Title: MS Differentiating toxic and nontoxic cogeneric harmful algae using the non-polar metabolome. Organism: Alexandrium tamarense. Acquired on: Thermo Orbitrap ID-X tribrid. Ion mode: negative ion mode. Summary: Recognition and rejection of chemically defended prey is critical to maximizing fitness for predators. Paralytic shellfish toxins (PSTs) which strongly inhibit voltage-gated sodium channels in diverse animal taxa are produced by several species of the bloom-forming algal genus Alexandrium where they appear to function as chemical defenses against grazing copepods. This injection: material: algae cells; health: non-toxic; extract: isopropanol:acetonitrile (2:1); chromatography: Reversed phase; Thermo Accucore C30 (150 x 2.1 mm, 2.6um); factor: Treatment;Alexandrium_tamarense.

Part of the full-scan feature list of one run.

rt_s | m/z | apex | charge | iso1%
58 | 165.837 | 2.8e5 | - | -
58 | 733.329 | 2.6e5 | - | -
58 | 435.203 | 2.5e5 | - | -
58 | 419.208 | 2.4e5 | - | -
58 | 249.114 | 1.5e5 | - | -
58 | 475.167 | 1.5e5 | - | -
58 | 808.027 | 1.4e5 | - | -
58 | 442.183 | 1.4e5 | - | -
58 | 543.282 | 1.2e5 | - | -
58 | 419.184 | 1.2e5 | - | -
58 | 339.163 | 4.6e5 | 1 | 20
58 | 1571.057 | 4.1e5 | 1 | 84
58 | 475.219 | 4.0e5 | - | -
58 | 739.334 | 4.0e5 | 1 | 45
58 | 267.124 | 2.4e5 | - | -
58 | 337.129 | 1.7e5 | - | -
58 | 510.110 | 1.7e5 | - | -
58 | 755.365 | 1.6e5 | - | -
58 | 801.407 | 1.5e5 | - | -
58 | 411.181 | 1.4e5 | - | -
58 | 479.229 | 1.3e5 | - | -
58 | 433.208 | 1.3e5 | - | -
58 | 541.267 | 1.1e5 | - | -
58 | 771.396 | 1.0e5 | - | -
59 | 573.291 | 6.6e5 | - | -
59 | 327.145 | 4.4e5 | 1 | 17
59 | 321.171 | 3.1e5 | - | -
59 | 439.198 | 2.2e5 | - | -
59 | 369.155 | 1.9e5 | - | -
59 | 248.080 | 1.7e5 | - | -
59 | 383.153 | 1.7e5 | - | -
59 | 323.186 | 1.6e5 | - | -
59 | 451.198 | 1.2e5 | - | -
59 | 1001.512 | 1.0e5 | - | -
59 | 817.402 | 1.0e5 | - | -
59 | 719.406 | 4.4e5 | 1 | 42
59 | 159.975 | 2.8e5 | - | -
59 | 640.331 | 2.3e5 | - | -
59 | 297.117 | 2.0e5 | - | -
59 | 678.336 | 1.7e5 | - | -
59 | 317.139 | 1.7e5 | - | -
59 | 285.117 | 1.6e5 | - | -
59 | 311.187 | 1.3e5 | - | -
59 | 740.373 | 1.3e5 | - | -
59 | 1527.030 | 1.3e5 | 1 | 87
59 | 789.334 | 1.2e5 | - | -
60 | 572.344 | 4.5e5 | 1 | 28
60 | 418.974 | 3.3e5 | - | -
60 | 729.435 | 2.9e5 | 1 | 43
60 | 526.340 | 2.5e5 | 1 | 42
60 | 755.329 | 2.4e5 | 1 | 60
60 | 371.186 | 2.1e5 | - | -
60 | 663.354 | 2.0e5 | - | -
60 | 1093.763 | 1.9e5 | 1 | 80
60 | 307.192 | 1.6e5 | - | -
60 | 807.436 | 1.2e5 | - | -
60 | 281.122 | 1.1e5 | - | -
60 | 313.120 | 1.1e5 | - | -
60 | 632.365 | 5.9e5 | 1 | 37
60 | 726.358 | 4.4e5 | - | -
60 | 235.134 | 2.1e5 | - | -
60 | 415.176 | 2.1e5 | - | -
60 | 193.087 | 1.7e5 | - | -
60 | 464.287 | 1.5e5 | - | -
60 | 253.145 | 1.2e5 | - | -
60 | 315.136 | 1.2e5 | - | -
61 | 723.339 | 6.0e5 | - | -
61 | 686.321 | 6.0e5 | 1 | 34
61 | 323.150 | 3.5e5 | - | -
61 | 160.976 | 3.0e5 | - | -
61 | 739.370 | 2.8e5 | - | -
61 | 305.176 | 2.7e5 | - | -
61 | 375.217 | 2.0e5 | - | -
61 | 657.148 | 1.7e5 | - | -
61 | 437.201 | 1.6e5 | - | -
61 | 590.290 | 1.5e5 | - | -
61 | 156.981 | 1.3e5 | - | -
61 | 709.396 | 1.3e5 | - | -
61 | 423.007 | 1.3e5 | - | -
61 | 173.118 | 1.2e5 | - | -
61 | 547.187 | 1.1e5 | - | -
61 | 702.177 | 1.1e5 | - | -
61 | 705.328 | 1.7e5 | 1 | 68
61 | 347.153 | 1.6e5 | - | -
61 | 747.469 | 1.5e5 | - | -
61 | 355.019 | 1.1e5 | - | -
61 | 427.213 | 1.1e5 | - | -
62 | 257.820 | 2.5e5 | - | -
62 | 258.078 | 1.8e5 | - | -
62 | 659.322 | 1.8e5 | 1 | 55
62 | 182.987 | 1.6e5 | - | -
62 | 355.194 | 1.6e5 | - | -
62 | 1010.708 | 1.2e5 | - | -
63 | 353.179 | 3.2e5 | - | -
63 | 701.174 | 2.9e5 | - | -
63 | 174.956 | 2.7e5 | - | -
63 | 437.143 | 2.2e5 | - | -
63 | 409.179 | 1.9e5 | - | -
63 | 717.169 | 1.5e5 | 1 | 54
63 | 173.436 | 1.4e5 | - | -
63 | 285.208 | 1.4e5 | - | -
63 | 283.192 | 1.4e5 | - | -
63 | 263.169 | 1.4e5 | - | -
63 | 713.346 | 1.3e5 | - | -
63 | 678.373 | 1.1e5 | - | -
63 | 799.391 | 1.1e5 | - | -
63 | 259.002 | 1.1e5 | - | -
63 | 333.171 | 2.1e5 | 1 | 30
63 | 301.145 | 2.0e5 | - | -
63 | 270.208 | 1.6e5 | - | -
63 | 180.066 | 1.5e5 | - | -
63 | 620.344 | 1.4e5 | - | -
63 | 1101.708 | 1.2e5 | - | -
64 | 622.359 | 5.7e5 | 1 | 37
64 | 638.354 | 4.1e5 | 1 | 45
64 | 257.155 | 3.6e5 | - | -
64 | 1079.747 | 3.0e5 | 1 | 56
64 | 239.144 | 2.1e5 | - | -
64 | 267.161 | 1.4e5 | - | -
64 | 284.141 | 1.1e5 | - | -
64 | 1009.705 | 2.1e5 | - | -
64 | 599.307 | 1.3e5 | - | -
64 | 420.251 | 1.2e5 | - | -
64 | 411.194 | 1.2e5 | - | -
65 | 373.202 | 4.6e5 | - | -
65 | 297.125 | 4.3e5 | - | -
65 | 534.229 | 1.9e5 | 1 | 37
65 | 469.365 | 1.5e5 | - | -
65 | 192.989 | 1.1e5 | - | -
66 | 351.181 | 6.4e5 | 1 | 22
66 | 309.171 | 2.5e5 | 1 | 22
66 | 341.152 | 2.5e5 | - | -
66 | 724.342 | 2.5e5 | - | -
66 | 236.106 | 2.3e5 | - | -
66 | 251.133 | 1.1e5 | - | -
66 | 283.138 | 5.1e5 | - | -
66 | 387.286 | 3.8e5 | 1 | 17
66 | 295.137 | 2.7e5 | - | -
66 | 407.169 | 1.9e5 | - | -
66 | 657.280 | 1.7e5 | - | -
66 | 781.287 | 1.5e5 | - | -
66 | 807.490 | 1.4e5 | 1 | 48
66 | 291.161 | 1.4e5 | - | -
66 | 441.151 | 1.4e5 | - | -
66 | 1105.676 | 1.3e5 | - | -
66 | 313.156 | 1.1e5 | - | -
66 | 311.132 | 1.1e5 | - | -
66 | 465.159 | 1.1e5 | - | -
66 | 223.134 | 1.0e5 | - | -
66 | 437.164 | 1.0e5 | - | -
67 | 710.363 | 5.0e5 | 1 | 28
67 | 221.155 | 1.1e5 | - | -
68 | 373.213 | 1.8e5 | - | -
68 | 493.318 | 1.3e5 | - | -
68 | 363.182 | 1.1e5 | - | -
68 | 512.961 | 6.2e5 | 1 | 15
68 | 708.347 | 3.1e5 | - | -
68 | 162.839 | 2.7e5 | - | -
68 | 629.152 | 2.2e5 | 1 | 41
68 | 677.369 | 2.1e5 | - | -
68 | 468.971 | 1.9e5 | - | -
68 | 497.168 | 1.8e5 | - | -
68 | 605.138 | 1.6e5 | - | -
68 | 546.021 | 1.3e5 | - | -
68 | 481.133 | 1.2e5 | - | -
68 | 483.131 | 1.2e5 | - | -
68 | 195.139 | 1.2e5 | - | -
69 | 1067.702 | 6.6e5 | 1 | 61
69 | 170.833 | 5.1e5 | - | -
69 | 309.207 | 4.6e5 | - | -
69 | 239.129 | 2.6e5 | - | -
69 | 267.114 | 2.6e5 | 1 | 26
69 | 441.192 | 2.4e5 | - | -
69 | 241.145 | 1.5e5 | - | -
69 | 174.829 | 1.3e5 | - | -
69 | 173.926 | 1.3e5 | - | -
69 | 667.309 | 1.2e5 | 1 | 48
69 | 275.166 | 1.1e5 | - | -
69 | 526.280 | 1.1e5 | - | -
69 | 1106.680 | 1.1e5 | - | -
69 | 529.258 | 1.4e5 | - | -
69 | 661.395 | 1.2e5 | - | -
69 | 341.233 | 1.1e5 | - | -
70 | 1103.679 | 2.0e5 | 1 | 66
70 | 975.488 | 2.1e5 | 1 | 42
70 | 387.177 | 1.1e5 | - | -
71 | 525.239 | 2.1e5 | - | -
71 | 545.163 | 1.9e5 | - | -
71 | 259.171 | 1.4e5 | - | -
71 | 407.140 | 1.1e5 | - | -
71 | 939.512 | 1.1e5 | - | -
71 | 548.019 | 1.0e5 | - | -
71 | 403.213 | 2.4e5 | 1 | 23
71 | 672.332 | 1.6e5 | - | -
71 | 555.169 | 1.3e5 | - | -
71 | 1389.671 | 1.2e5 | - | -
71 | 310.211 | 1.1e5 | - | -
72 | 987.524 | 4.6e5 | - | -
72 | 289.181 | 1.3e5 | - | -
72 | 194.082 | 1.2e5 | - | -
